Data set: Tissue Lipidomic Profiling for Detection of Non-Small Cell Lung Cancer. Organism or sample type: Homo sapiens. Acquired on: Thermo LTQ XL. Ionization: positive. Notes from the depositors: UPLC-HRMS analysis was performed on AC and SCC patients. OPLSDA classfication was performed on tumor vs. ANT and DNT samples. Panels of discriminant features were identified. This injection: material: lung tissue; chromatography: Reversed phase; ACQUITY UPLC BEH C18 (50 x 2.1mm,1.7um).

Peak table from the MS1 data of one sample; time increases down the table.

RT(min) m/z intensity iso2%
0.24 139.123 1.7e6 -
0.47 188.173 3.7e6 -
0.47 146.116 2.8e6 -
0.50 154.057 4.1e6 -
0.50 410.211 3.4e6 -
0.53 160.032 4.3e6 -
0.53 114.065 3.6e6 -
0.53 306.077 3.4e6 -
0.56 200.066 3.5e6 -
0.56 174.036 3.2e6 -
0.58 201.931 3.4e6 -
0.61 229.977 4.3e6 -
0.61 226.948 3.1e6 -
0.61 336.246 3.1e6 -
0.67 222.026 3.1e6 -
0.69 393.280 3.7e6 -
0.69 450.372 3.4e6 -
0.72 294.238 3.9e6 -
0.72 598.444 3.1e6 -
0.72 135.078 2.9e6 -
0.75 396.305 3.1e6 -
0.79 537.333 4.1e6 -
0.79 332.327 3.9e6 -
0.79 256.260 3.5e6 -
0.79 527.287 3.5e6 -
0.83 373.230 4.4e6 -
0.90 149.021 4.1e6 -
0.90 348.283 3.4e6 -
0.94 185.075 2.5e6 -
0.99 410.343 3.1e6 -
1.01 493.287 4.3e6 -
1.05 228.230 2.7e6 -
1.08 308.292 3.3e6 -
1.10 374.299 3.8e6 -
1.21 438.375 4.2e6 -
1.23 328.318 3.4e6 -
1.23 443.330 3.2e6 -
1.23 339.342 2.3e6 -
1.30 394.349 3.6e6 -
1.38 156.075 3.7e6 -
